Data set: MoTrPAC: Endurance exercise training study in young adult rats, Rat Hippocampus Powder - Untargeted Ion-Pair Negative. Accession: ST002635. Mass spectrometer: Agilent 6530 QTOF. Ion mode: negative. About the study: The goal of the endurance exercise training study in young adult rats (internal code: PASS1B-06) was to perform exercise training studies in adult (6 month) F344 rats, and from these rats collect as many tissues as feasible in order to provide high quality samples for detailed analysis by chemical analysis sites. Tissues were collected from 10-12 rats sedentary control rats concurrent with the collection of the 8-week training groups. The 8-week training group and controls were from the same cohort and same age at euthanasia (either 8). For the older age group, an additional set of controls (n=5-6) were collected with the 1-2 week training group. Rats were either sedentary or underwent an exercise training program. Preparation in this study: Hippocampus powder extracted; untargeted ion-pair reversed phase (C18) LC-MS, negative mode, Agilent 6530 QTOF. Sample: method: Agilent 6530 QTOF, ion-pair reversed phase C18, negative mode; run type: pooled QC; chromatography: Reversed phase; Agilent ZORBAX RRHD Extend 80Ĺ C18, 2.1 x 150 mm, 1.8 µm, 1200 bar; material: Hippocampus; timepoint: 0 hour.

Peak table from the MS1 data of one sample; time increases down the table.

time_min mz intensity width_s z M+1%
15.45 663.370 1.5e3 7 - -
15.45 992.522 1.2e3 4 - -
15.45 773.393 1.2e3 5 - -
15.45 590.153 1.1e3 8 - -
15.45 770.420 9.2e2 7 - -
15.45 1018.532 8.6e2 4 - -
15.45 591.443 8.0e2 5 - -
15.45 764.558 7.3e2 16 - -
15.45 961.645 6.8e2 5 - -
15.45 552.373 6.4e2 6 - -
15.47 497.188 2.2e3 6 1 38
15.47 879.644 2.0e3 5 1 64
15.47 686.445 1.9e3 4 - -
15.47 762.431 1.9e3 5 - -
15.47 907.542 1.8e3 7 1 71
15.47 607.494 1.4e3 7 1 54
15.47 566.347 1.3e3 11 - -
15.47 954.663 1.2e3 4 - -
15.47 759.456 1.1e3 5 - -
15.47 579.188 9.8e2 5 - -
15.47 543.448 8.1e2 7 - -
15.47 836.577 7.8e2 5 - -
15.47 618.304 7.7e2 14 - -
15.47 905.565 7.2e2 5 1 81
15.47 312.173 6.9e2 8 - -
15.47 633.350 5.5e2 9 - -
15.48 509.146 1.7e3 7 - -
15.48 413.292 1.7e3 8 - -
15.48 1194.162 1.7e3 7 - -
15.48 484.276 1.4e3 10 - -
15.48 1094.652 1.2e3 5 1 45
15.48 875.525 1.2e3 7 - -
15.48 315.233 1.1e3 6 - -
15.48 582.167 8.8e2 5 - -
15.48 1179.630 8.3e2 4 - -
15.48 779.404 6.1e2 5 - -
15.50 1024.206 2.3e3 7 1 36
15.50 640.344 1.8e3 8 - -
15.50 654.363 1.7e3 8 1 49
15.50 491.240 1.5e3 6 - -
15.50 1120.668 1.1e3 4 - -
15.50 949.542 9.4e2 8 - -
15.50 483.301 8.8e2 5 - -
15.50 540.340 8.4e2 6 - -
15.50 664.166 6.7e2 4 - -
15.50 718.411 6.1e2 9 - -
15.50 821.035 5.7e2 7 - -
15.52 622.338 1.0e3 6 - -
15.52 766.304 8.8e2 9 - -
15.52 981.510 7.3e2 12 - -
15.53 661.443 1.8e3 5 - -
15.53 606.240 1.4e3 8 - -
15.53 1031.123 1.2e3 6 - -
15.53 946.149 1.1e3 8 - -
15.53 471.264 8.6e2 47 - -
15.53 739.428 7.8e2 14 - -
15.53 651.077 5.6e2 16 - -
15.55 861.171 1.7e3 6 - -
15.55 664.416 1.7e3 4 1 38
15.55 691.216 1.7e3 6 - -
15.55 776.194 1.5e3 6 - -
15.55 743.446 1.4e3 10 - -
15.55 518.288 1.0e3 5 - -
15.55 1116.103 7.9e2 6 - -
15.57 711.459 2.3e3 6 1 47
15.57 555.191 2.0e3 4 - -
15.57 955.677 2.0e3 4 - -
15.57 643.237 1.5e3 6 - -
15.57 971.177 7.8e2 6 - -
15.57 838.573 6.1e2 19 - -
15.58 609.352 1.8e3 7 1 43
15.58 541.327 1.8e3 7 - -
15.58 716.233 1.6e3 5 - -
15.58 549.241 1.6e3 6 - -
15.58 538.351 1.5e3 8 - -
15.58 390.268 1.5e3 4 - -
15.58 799.411 1.1e3 5 - -
15.58 886.194 9.8e2 6 - -
15.58 634.223 8.8e2 5 - -
15.58 796.258 8.6e2 4 - -
15.58 732.622 7.5e2 13 - -
15.58 640.169 7.4e2 4 - -
15.58 725.394 7.0e2 10 - -
15.60 466.293 1.6e3 12 - -
15.60 606.376 1.3e3 9 - -
15.60 812.584 1.3e3 10 - -
15.60 723.377 1.1e3 10 - -
15.60 546.284 1.1e3 8 - -
15.60 801.216 1.1e3 6 - -
15.60 850.592 5.7e2 4 - -
15.62 533.456 2.2e3 4 - -
15.62 534.460 1.3e3 5 - -
15.62 765.275 1.2e3 7 - -
15.62 637.440 9.6e2 4 - -
15.62 618.300 8.4e2 11 - -
15.62 772.434 8.4e2 10 - -
15.62 769.458 8.3e2 9 - -
15.62 699.382 8.0e2 17 - -
15.62 520.315 7.2e2 8 - -
15.62 835.047 7.0e2 10 - -
15.62 1057.147 6.3e2 8 - -
15.63 616.169 2.4e3 10 - -
15.63 826.269 1.7e3 12 - -
15.63 656.315 1.5e3 14 - -
15.63 682.390 1.4e3 9 - -
15.63 1081.200 1.4e3 8 1 49
15.63 989.680 1.3e3 4 - -
15.63 826.593 1.3e3 18 - -
15.63 399.322 1.3e3 6 - -
15.63 632.258 1.2e3 9 - -
15.63 882.607 1.2e3 12 - -
15.63 547.277 1.1e3 14 - -
15.63 650.369 1.1e3 20 - -
15.63 758.571 1.1e3 8 - -
15.63 589.389 1.0e3 45 - -
15.63 885.563 9.6e2 5 - -
15.63 678.386 8.9e2 8 - -
15.63 786.124 7.6e2 9 - -
15.63 628.410 5.7e2 10 - -
15.63 1056.148 5.5e2 7 - -
15.65 543.440 2.0e3 9 1 43
15.65 911.247 1.8e3 8 - -
15.65 607.245 1.7e3 10 - -
15.65 1186.903 1.6e3 4 - -
15.65 915.416 1.6e3 4 1 53
15.65 996.224 1.5e3 9 - -
15.65 521.458 1.5e3 6 - -
15.65 1185.899 1.3e3 5 - -
15.65 870.580 1.3e3 7 - -
15.65 873.558 1.2e3 4 1 50
15.65 642.394 1.2e3 4 - -
15.65 698.172 1.1e3 8 - -
15.65 495.299 1.1e3 39 - -
15.65 948.867 1.1e3 15 - -
15.65 692.220 1.0e3 13 - -
15.65 1053.636 9.8e2 6 - -
15.65 533.396 9.2e2 11 - -
15.65 912.442 9.2e2 4 - -
15.65 789.095 8.0e2 5 - -
15.67 1050.658 2.4e3 6 1 60
15.67 534.165 2.3e3 11 - -
15.67 856.568 1.8e3 6 1 39
15.67 918.391 1.6e3 6 - -
15.67 241.218 1.6e3 9 - -
15.67 859.540 1.5e3 8 1 61
15.67 827.463 1.4e3 7 1 68
15.67 750.640 1.4e3 6 - -
15.67 836.388 1.4e3 8 - -
15.67 701.146 1.2e3 11 - -
15.67 619.146 1.1e3 8 - -
15.67 680.390 8.8e2 8 - -
15.67 569.488 8.3e2 5 - -
15.67 402.297 7.6e2 25 - -
15.67 653.341 7.2e2 15 - -
15.67 887.191 6.8e2 8 - -
15.67 972.165 6.4e2 9 - -
15.68 613.195 2.2e3 9 1 35
15.68 610.220 1.9e3 9 - -
15.68 1135.634 1.5e3 4 - -
15.68 695.197 1.4e3 10 - -
15.68 704.122 9.5e2 8 - -
15.68 717.235 8.6e2 12 - -
15.68 1025.842 8.2e2 12 1 91
15.68 802.211 7.6e2 9 - -
15.68 1003.370 7.1e2 4 - -
15.68 619.543 6.8e2 7 - -
15.68 947.513 5.6e2 13 - -
15.70 947.866 1.4e3 12 - -
15.70 741.291 1.1e3 18 - -
15.70 1166.178 1.0e3 12 1 65
15.70 625.440 6.9e2 6 - -
15.70 1088.976 6.8e2 17 - -
15.70 1083.718 6.6e2 10 - -
15.70 568.314 6.5e2 23 - -
15.72 801.431 1.1e3 3 - -
15.72 1153.176 8.8e2 12 - -
15.72 827.271 8.5e2 10 - -
15.72 604.531 7.8e2 6 - -
15.72 912.247 7.3e2 11 - -
15.72 643.308 6.5e2 13 - -
15.73 493.255 1.1e3 10 - -
15.73 798.451 1.1e3 6 - -
15.73 868.064 1.0e3 34 - -
15.73 798.275 9.6e2 10 - -
15.73 983.707 9.3e2 4 - -
15.73 876.265 9.2e2 7 - -
15.73 838.592 8.1e2 6 - -
15.73 961.247 7.1e2 4 - -
15.73 982.521 5.5e2 10 - -
15.75 540.366 2.2e3 11 - -
15.75 496.229 1.9e3 9 - -
15.75 799.457 1.1e3 5 - -
15.75 791.291 8.3e2 9 - -
15.75 905.511 7.5e2 20 - -
15.77 852.611 2.2e3 7 1 45
15.77 499.204 1.6e3 6 - -
15.77 706.312 1.6e3 9 1 45
15.77 887.574 1.2e3 10 - -
15.77 610.524 1.2e3 11 - -
15.77 791.593 1.1e3 21 - -
